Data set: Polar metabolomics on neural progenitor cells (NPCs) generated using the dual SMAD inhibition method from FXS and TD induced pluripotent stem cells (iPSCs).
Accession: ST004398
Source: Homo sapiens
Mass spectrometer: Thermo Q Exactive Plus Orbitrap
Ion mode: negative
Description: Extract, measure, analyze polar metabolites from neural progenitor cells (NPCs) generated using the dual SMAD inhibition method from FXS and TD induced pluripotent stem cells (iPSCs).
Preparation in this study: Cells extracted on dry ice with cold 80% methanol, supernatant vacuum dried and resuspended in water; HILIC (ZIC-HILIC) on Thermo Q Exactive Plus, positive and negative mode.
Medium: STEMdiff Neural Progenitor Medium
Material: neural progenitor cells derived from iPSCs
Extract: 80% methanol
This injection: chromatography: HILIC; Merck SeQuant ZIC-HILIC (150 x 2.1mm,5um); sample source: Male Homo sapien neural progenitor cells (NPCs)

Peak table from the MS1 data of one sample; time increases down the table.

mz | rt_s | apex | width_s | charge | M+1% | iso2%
96.921 | 450 | 1.2e6 | 23 | - | - | -
137.046 | 450 | 7.3e5 | 6 | - | - | -
80.964 | 450 | 6.2e5 | 118 | - | - | -
168.040 | 450 | 4.7e5 | 36 | - | - | -
172.027 | 450 | 4.5e5 | 26 | - | - | -
174.946 | 450 | 4.4e5 | 10 | - | - | -
217.083 | 450 | 4.4e5 | 13 | - | - | -
132.945 | 450 | 4.3e5 | 19 | - | - | -
123.030 | 450 | 3.9e5 | 6 | - | - | -
172.051 | 450 | 3.8e5 | 40 | - | - | -
227.069 | 450 | 3.7e5 | 11 | - | - | -
108.901 | 450 | 3.6e5 | 23 | - | - | -
148.062 | 450 | 3.5e5 | 17 | - | - | -
220.083 | 450 | 3.4e5 | 7 | - | - | -
195.044 | 450 | 3.3e5 | 10 | - | - | -
170.046 | 450 | 3.2e5 | 6 | - | - | -
190.892 | 450 | 3.1e5 | 10 | - | - | -
192.889 | 450 | 3.0e5 | 9 | - | - | -
79.029 | 450 | 2.9e5 | 6 | - | - | -
268.095 | 450 | 2.8e5 | 10 | - | - | -
343.051 | 450 | 2.6e5 | 17 | - | - | -
282.111 | 450 | 2.6e5 | 23 | - | - | -
440.872 | 450 | 2.5e5 | 14 | 1 | 33 | 35
153.041 | 450 | 2.5e5 | 6 | - | - | -
225.054 | 450 | 2.4e5 | 11 | - | - | -
135.038 | 450 | 2.4e5 | 6 | - | - | -
117.045 | 450 | 2.4e5 | 6 | - | - | -
145.061 | 450 | 2.3e5 | 10 | - | - | -
226.084 | 450 | 2.3e5 | 7 | - | - | -
202.038 | 450 | 2.1e5 | 6 | - | - | -
215.057 | 450 | 2.0e5 | 7 | - | - | -
194.056 | 450 | 2.0e5 | 7 | - | - | -
390.886 | 450 | 1.7e5 | 14 | - | - | -
278.928 | 450 | 1.5e5 | 20 | - | - | -
146.866 | 451 | 1.2e6 | 21 | - | - | -
320.092 | 451 | 1.1e6 | 9 | - | - | -
331.919 | 451 | 9.7e5 | 21 | - | - | -
246.057 | 451 | 7.5e5 | 23 | - | - | -
169.097 | 451 | 4.3e5 | 20 | - | - | -
148.863 | 451 | 4.1e5 | 19 | - | - | -
364.889 | 451 | 4.0e5 | 21 | - | - | -
233.924 | 451 | 3.6e5 | 23 | - | - | -
335.902 | 451 | 2.9e5 | 17 | - | - | -
110.898 | 451 | 2.8e5 | 14 | - | - | -
396.865 | 451 | 2.2e5 | 14 | 1 | 29 | 20
379.909 | 451 | 1.9e5 | 17 | - | - | -
338.895 | 451 | 1.5e5 | 21 | - | - | -
315.905 | 453 | 2.3e5 | 17 | - | - | -
334.912 | 453 | 1.9e5 | 10 | - | - | -
87.044 | 453 | 1.7e5 | 7 | - | - | -
273.120 | 453 | 1.7e5 | 17 | - | - | -
311.912 | 453 | 8.4e5 | 20 | - | - | -
337.898 | 453 | 2.4e5 | 17 | - | - | -
356.915 | 453 | 2.3e5 | 15 | - | - | -
348.888 | 453 | 2.0e5 | 19 | - | - | -
329.922 | 454 | 8.7e5 | 20 | - | - | -
134.882 | 454 | 7.2e5 | 20 | - | - | -
275.935 | 454 | 3.3e5 | 20 | - | - | -
236.928 | 454 | 3.2e5 | 17 | - | - | -
242.961 | 454 | 2.2e5 | 16 | - | - | -
134.942 | 454 | 1.6e5 | 7 | - | - | -
166.043 | 454 | 1.6e5 | 6 | - | - | -
235.931 | 454 | 1.5e5 | 10 | - | - | -
301.931 | 454 | 1.4e5 | 13 | - | - | -
251.945 | 454 | 4.2e5 | 16 | - | - | -
336.898 | 456 | 1.1e6 | 15 | - | - | -
245.125 | 456 | 7.9e5 | 11 | - | - | -
199.953 | 456 | 5.0e5 | 16 | - | - | -
253.941 | 456 | 3.6e5 | 17 | - | - | -
380.905 | 456 | 3.5e5 | 13 | - | - | -
259.921 | 456 | 3.4e5 | 20 | - | - | -
248.054 | 456 | 3.1e5 | 20 | - | - | -
302.928 | 456 | 2.8e5 | 16 | - | - | -
200.950 | 456 | 2.7e5 | 14 | - | - | -
292.891 | 456 | 2.6e5 | 19 | - | - | -
277.931 | 456 | 2.5e5 | 19 | - | - | -
434.893 | 456 | 1.7e5 | 14 | - | - | -
233.934 | 456 | 1.6e5 | 17 | - | - | -
234.930 | 456 | 6.0e5 | 17 | - | - | -
257.925 | 456 | 5.8e5 | 19 | - | - | -
260.918 | 456 | 2.4e5 | 19 | - | - | -
278.937 | 456 | 2.1e5 | 16 | 1 | 29 | 47
239.114 | 456 | 1.9e5 | 10 | - | - | -
197.957 | 457 | 1.1e6 | 16 | - | - | -
326.065 | 457 | 9.4e5 | 9 | 1 | 16 | 35
78.958 | 457 | 8.1e5 | 21 | - | - | -
254.938 | 457 | 6.0e5 | 17 | - | - | -
280.104 | 457 | 4.0e5 | 14 | - | - | -
225.054 | 457 | 2.3e5 | 7 | - | - | -
321.049 | 457 | 2.3e5 | 10 | - | - | -
234.063 | 457 | 1.4e5 | 7 | - | - | -
236.078 | 457 | 1.4e5 | 9 | - | - | -
344.110 | 458 | 4.7e5 | 11 | - | - | -
250.093 | 458 | 4.1e5 | 9 | - | - | -
140.001 | 458 | 2.8e5 | 17 | - | - | -
167.056 | 458 | 2.6e5 | 13 | - | - | -
122.023 | 458 | 2.1e5 | 10 | - | - | -
94.040 | 458 | 2.0e5 | 13 | - | - | -
172.071 | 458 | 1.8e5 | 7 | - | - | -
399.144 | 459 | 1.9e5 | 16 | - | - | -
